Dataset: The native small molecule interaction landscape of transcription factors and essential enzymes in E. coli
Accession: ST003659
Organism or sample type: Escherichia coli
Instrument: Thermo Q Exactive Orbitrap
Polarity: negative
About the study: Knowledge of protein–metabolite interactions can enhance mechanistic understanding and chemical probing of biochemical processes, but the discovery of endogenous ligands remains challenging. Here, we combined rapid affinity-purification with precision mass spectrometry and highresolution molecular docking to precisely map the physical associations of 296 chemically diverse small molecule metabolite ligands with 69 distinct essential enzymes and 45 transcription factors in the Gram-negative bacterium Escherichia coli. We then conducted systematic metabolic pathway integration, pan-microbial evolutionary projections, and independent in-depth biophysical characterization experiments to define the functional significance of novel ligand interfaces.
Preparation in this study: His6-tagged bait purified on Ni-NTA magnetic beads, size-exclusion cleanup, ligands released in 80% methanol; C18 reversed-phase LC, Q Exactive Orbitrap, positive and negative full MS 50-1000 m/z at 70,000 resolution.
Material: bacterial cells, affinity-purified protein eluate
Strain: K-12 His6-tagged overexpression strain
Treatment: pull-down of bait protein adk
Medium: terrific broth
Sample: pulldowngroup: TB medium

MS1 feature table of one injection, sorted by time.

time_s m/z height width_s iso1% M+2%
306 155.030 4.4e4 6 - -
306 313.931 3.0e4 55 - -
306 166.992 2.6e4 8 - -
306 341.160 2.4e4 88 - -
306 311.150 1.9e4 23 - -
306 223.097 1.8e4 24 - -
306 209.118 1.8e4 108 - -
306 169.069 1.7e4 29 - -
306 297.170 1.7e4 18 - -
306 109.039 1.7e4 11 - -
306 189.127 1.6e4 24 - -
306 149.096 1.3e4 15 - -
308 166.983 3.2e4 184 - -
308 294.830 2.6e4 9 - -
308 221.066 1.9e4 20 - -
308 275.150 1.8e4 36 - -
309 256.846 5.0e4 18 - -
309 176.935 4.7e4 20 - -
309 196.894 1.7e4 8 - -
309 233.191 1.6e4 9 - -
309 221.117 1.6e4 5 - -
309 134.046 1.4e4 19 - -
309 387.202 1.3e4 10 - -
310 325.165 2.0e4 11 - -
310 188.100 1.7e4 9 - -
310 225.185 1.7e4 59 - -
310 219.050 1.7e4 25 - -
310 196.024 1.6e4 14 - -
310 149.079 1.5e4 5 - -
311 350.860 7.8e4 29 30 -
311 217.853 7.8e4 20 - -
311 155.946 5.5e4 205 - -
311 270.904 3.8e4 31 - -
311 214.858 3.5e4 24 - -
311 132.867 2.6e4 29 - -
311 368.870 2.2e4 11 - -
311 269.077 1.9e4 34 - -
313 342.101 3.7e4 5 - -
313 180.841 3.0e4 20 - -
313 207.050 2.7e4 171 - -
313 107.049 1.5e4 13 - -
314 270.888 3.6e4 48 - -
314 299.113 2.0e4 100 - -
314 278.828 1.9e4 23 - -
314 343.176 1.8e4 17 - -
314 271.228 1.5e4 32 - -
314 263.113 1.4e4 14 - -
315 144.054 1.8e4 14 - -
315 305.124 1.6e4 9 - -
316 221.117 2.0e4 24 - -
316 165.091 1.8e4 14 - -
316 209.154 1.5e4 18 - -
318 144.102 1.9e4 13 - -
318 237.134 1.9e4 48 - -
318 251.128 1.9e4 10 - -
318 207.102 1.8e4 13 - -
318 149.096 1.5e4 13 - -
319 134.067 2.8e4 18 - -
319 158.992 2.0e4 48 - -
319 250.144 1.6e4 24 - -
320 176.894 2.7e4 93 - -
320 138.909 2.3e4 65 - -
320 255.160 2.2e4 85 - -
320 181.050 2.1e4 219 - -
320 224.915 1.4e4 6 - -
322 240.087 5.9e4 10 - -
322 300.810 1.9e4 27 - -
322 218.895 1.8e4 20 - -
322 340.794 1.8e4 17 - -
324 247.170 1.8e4 33 - -
324 1381.967 1.4e4 10 - -
325 391.197 2.6e4 108 - -
325 194.988 2.1e4 39 - -
325 285.170 1.5e4 6 - -
327 241.870 2.0e4 24 - -
327 343.139 1.6e4 13 - -
327 201.149 1.5e4 29 - -
327 215.009 1.4e4 11 - -
328 233.190 2.0e4 29 - -
328 330.308 1.6e4 11 - -
329 242.103 1.5e4 10 - -
330 285.207 2.7e4 5 - -
332 244.874 6.2e4 58 - -
332 174.949 1.7e4 6 - -
332 262.852 1.7e4 23 - -
333 311.186 1.3e5 6 - -
333 179.074 1.1e5 6 - -
333 215.164 6.1e4 8 - -
333 284.867 5.0e4 51 - -
333 297.170 1.7e4 11 - -
333 190.980 1.7e4 28 - -
333 324.859 1.6e4 15 - -
333 150.063 1.5e4 6 - -
333 211.060 1.4e4 13 - -
334 148.039 1.5e4 10 - -
336 139.050 2.0e4 252 - -
337 390.831 2.8e4 41 - -
337 350.838 2.3e4 38 - -
337 189.127 1.6e4 17 - -
338 160.083 4.0e4 20 - -
